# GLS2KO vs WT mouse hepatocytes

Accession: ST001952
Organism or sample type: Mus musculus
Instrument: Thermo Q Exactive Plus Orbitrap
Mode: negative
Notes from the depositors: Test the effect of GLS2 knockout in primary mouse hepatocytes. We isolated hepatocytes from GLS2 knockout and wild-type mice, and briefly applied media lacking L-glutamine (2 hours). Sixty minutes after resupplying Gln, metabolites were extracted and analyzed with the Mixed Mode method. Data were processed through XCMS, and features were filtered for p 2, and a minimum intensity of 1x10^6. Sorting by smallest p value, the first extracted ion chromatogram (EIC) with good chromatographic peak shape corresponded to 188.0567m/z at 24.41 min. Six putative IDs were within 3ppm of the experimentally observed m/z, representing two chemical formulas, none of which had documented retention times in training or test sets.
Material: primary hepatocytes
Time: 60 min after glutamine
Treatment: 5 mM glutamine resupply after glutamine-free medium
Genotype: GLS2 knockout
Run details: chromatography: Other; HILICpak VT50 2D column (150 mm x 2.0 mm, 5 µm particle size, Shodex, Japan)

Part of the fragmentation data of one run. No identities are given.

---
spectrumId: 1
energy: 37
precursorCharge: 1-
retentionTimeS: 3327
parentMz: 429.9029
mz_values: [126.9053]
intensity_values: [100]

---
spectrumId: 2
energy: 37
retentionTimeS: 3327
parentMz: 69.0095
mz_values: [64.7932,69.0096]
intensity_values: [47,100]

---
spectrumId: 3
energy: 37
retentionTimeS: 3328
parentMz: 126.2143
mz_values: [72.0952,84.5107]
intensity_values: [100,42]

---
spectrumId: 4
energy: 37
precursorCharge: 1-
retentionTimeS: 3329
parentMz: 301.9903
mz_values: [71.9545,96.6505,126.9054,227.5377]
intensity_values: [9,4,100,4]

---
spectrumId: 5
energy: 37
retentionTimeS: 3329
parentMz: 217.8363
mz_values: [57.9771,65.9333,126.9053,217.8364]
intensity_values: [5,4,60,100]

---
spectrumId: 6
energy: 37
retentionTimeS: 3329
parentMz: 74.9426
mz_values: [72.9932]
intensity_values: [100]

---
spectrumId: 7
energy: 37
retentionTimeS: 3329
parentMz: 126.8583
mz_values: [126.9053]
intensity_values: [100]

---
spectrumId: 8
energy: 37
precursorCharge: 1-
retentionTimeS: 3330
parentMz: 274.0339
mz_values: [69.4868,72.3265,98.9494,116.7223,156.3100]
intensity_values: [8,16,100,8,9]

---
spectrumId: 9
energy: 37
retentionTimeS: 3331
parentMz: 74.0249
mz_values: [52.0357,57.5252,71.6612]
intensity_values: [73,70,100]

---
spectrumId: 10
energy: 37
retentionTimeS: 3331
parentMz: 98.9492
mz_values: [82.9543,98.9493]
intensity_values: [4,100]

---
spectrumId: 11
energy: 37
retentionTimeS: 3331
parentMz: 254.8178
mz_values: [126.9053,254.8188]
intensity_values: [100,7]

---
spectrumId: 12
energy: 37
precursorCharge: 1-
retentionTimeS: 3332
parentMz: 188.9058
mz_values: [78.9944,111.0088,123.9277,174.8902]
intensity_values: [40,46,49,100]

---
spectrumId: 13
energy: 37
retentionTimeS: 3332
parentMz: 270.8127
mz_values: [126.9054]
intensity_values: [100]

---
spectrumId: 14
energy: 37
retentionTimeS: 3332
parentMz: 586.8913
mz_values: [50.9906,54.5970,113.2021,126.9051,217.5699,367.1569]
intensity_values: [9,8,9,100,9,9]

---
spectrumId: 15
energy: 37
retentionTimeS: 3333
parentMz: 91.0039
mz_values: [54.1346,55.0295,76.9305,82.7768,88.7230]
intensity_values: [91,90,100,80,89]

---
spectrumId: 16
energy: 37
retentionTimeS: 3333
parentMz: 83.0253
mz_values: [54.2365,58.1358,65.3376,72.3748,72.3784,78.3952,83.0253]
intensity_values: [4,3,4,4,6,3,100]

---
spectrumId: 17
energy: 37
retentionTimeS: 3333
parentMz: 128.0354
mz_values: [77.5856,84.6067,105.3917,128.0357]
intensity_values: [10,10,9,100]

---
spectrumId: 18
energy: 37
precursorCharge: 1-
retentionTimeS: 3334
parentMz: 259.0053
mz_values: [72.6198,75.0088,103.8261,112.9856,113.5805,123.6966,125.5888,250.1310]
intensity_values: [88,100,65,66,65,63,59,66]

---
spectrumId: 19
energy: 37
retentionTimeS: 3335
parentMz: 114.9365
mz_values: [70.6983,71.0136,72.2696,83.6858,114.9366]
intensity_values: [2,2,3,2,100]

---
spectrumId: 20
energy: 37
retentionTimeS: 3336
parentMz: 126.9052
mz_values: [126.9052]
intensity_values: [100]

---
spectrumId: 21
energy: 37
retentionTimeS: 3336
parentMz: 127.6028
mz_values: [65.3222,72.6211,76.1144]
intensity_values: [66,100,62]

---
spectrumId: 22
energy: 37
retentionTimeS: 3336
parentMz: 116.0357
mz_values: [59.6323,66.6575,80.1462,97.5799]
intensity_values: [83,78,100,89]

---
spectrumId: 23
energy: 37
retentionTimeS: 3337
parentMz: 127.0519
mz_values: [126.9054]
intensity_values: [100]

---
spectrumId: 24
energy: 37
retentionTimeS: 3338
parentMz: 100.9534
mz_values: [84.9514]
intensity_values: [100]

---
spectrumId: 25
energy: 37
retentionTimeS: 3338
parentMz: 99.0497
mz_values: [82.9544]
intensity_values: [100]

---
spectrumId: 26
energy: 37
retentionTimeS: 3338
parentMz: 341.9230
mz_values: [72.3988,126.9053]
intensity_values: [5,100]

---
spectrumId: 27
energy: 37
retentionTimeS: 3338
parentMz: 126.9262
mz_values: [126.9053,127.0493]
intensity_values: [100,1]

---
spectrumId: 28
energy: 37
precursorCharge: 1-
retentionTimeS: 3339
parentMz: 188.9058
mz_values: [52.8268,71.8600,71.8635,72.4214,89.3718,180.5324]
intensity_values: [39,100,53,58,47,43]

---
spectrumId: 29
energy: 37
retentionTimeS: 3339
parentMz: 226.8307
mz_values: [99.9260,226.8308]
intensity_values: [70,100]

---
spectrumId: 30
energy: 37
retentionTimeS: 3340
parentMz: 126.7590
mz_values: [126.9053]
intensity_values: [100]

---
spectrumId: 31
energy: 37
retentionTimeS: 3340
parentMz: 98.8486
mz_values: [82.9543]
intensity_values: [100]

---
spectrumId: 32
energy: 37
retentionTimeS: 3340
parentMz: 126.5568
mz_values: [126.9053,127.0514]
intensity_values: [100,1]

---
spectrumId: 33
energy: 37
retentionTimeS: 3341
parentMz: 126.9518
mz_values: [126.9053]
intensity_values: [100]

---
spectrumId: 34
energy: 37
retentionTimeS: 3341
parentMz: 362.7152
mz_values: [80.0715,126.9054,263.8759,362.7159]
intensity_values: [4,43,5,100]

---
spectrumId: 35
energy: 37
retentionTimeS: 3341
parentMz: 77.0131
mz_values: [50.4427,54.2019,59.2900,74.1425,77.0132]
intensity_values: [17,20,18,19,100]

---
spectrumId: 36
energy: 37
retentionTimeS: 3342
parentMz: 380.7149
mz_values: [126.9051,380.7153]
intensity_values: [100,11]

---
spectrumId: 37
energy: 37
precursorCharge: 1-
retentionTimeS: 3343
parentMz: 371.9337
mz_values: [126.9054]
intensity_values: [100]

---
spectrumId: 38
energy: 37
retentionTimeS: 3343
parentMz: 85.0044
mz_values: [56.3844,77.3609,85.0047]
intensity_values: [13,12,100]

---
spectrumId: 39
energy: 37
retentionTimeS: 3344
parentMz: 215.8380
mz_values: [72.1105,126.9053,215.8383]
intensity_values: [5,54,100]

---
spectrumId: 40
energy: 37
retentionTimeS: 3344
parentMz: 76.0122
mz_values: [76.0123]
intensity_values: [100]

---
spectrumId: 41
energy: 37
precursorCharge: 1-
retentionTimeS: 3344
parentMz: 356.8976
mz_values: [126.9054]
intensity_values: [100]

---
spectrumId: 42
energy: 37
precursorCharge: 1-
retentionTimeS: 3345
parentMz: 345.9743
mz_values: [53.0706,71.0409,100.8998,100.9464,227.2156]
intensity_values: [8,38,8,100,8]

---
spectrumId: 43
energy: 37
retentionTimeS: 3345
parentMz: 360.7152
mz_values: [54.4673,67.3682,82.7796,90.6441,126.9053,146.2013,180.6396,240.3627,360.7160]
intensity_values: [6,5,5,6,61,5,5,5,100]

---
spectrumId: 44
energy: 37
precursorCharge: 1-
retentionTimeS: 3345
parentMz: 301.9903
mz_values: [126.9054]
intensity_values: [100]

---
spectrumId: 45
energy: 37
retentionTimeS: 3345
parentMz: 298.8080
mz_values: [57.4077,67.9149,72.6033,90.2884,109.3583,114.1418,121.5419,126.9053,148.5137]
intensity_values: [21,22,31,22,25,22,20,100,21]

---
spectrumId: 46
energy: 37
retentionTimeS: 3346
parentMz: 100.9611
mz_values: [84.9514]
intensity_values: [100]

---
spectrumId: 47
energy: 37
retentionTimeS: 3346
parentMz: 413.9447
mz_values: [71.1197,71.1237,126.9053,145.5900,188.1192]
intensity_values: [8,12,100,5,4]

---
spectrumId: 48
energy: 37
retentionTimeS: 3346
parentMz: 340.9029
mz_values: [126.9053,203.0673,314.2067,334.4058]
intensity_values: [100,6,6,6]

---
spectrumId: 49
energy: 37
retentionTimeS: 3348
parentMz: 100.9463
mz_values: [84.9513,100.9462]
intensity_values: [4,100]

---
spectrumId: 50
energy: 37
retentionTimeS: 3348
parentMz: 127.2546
mz_values: [126.9052,127.0490]
intensity_values: [100,1]

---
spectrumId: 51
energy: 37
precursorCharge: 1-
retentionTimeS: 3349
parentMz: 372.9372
mz_values: [126.9053]
intensity_values: [100]
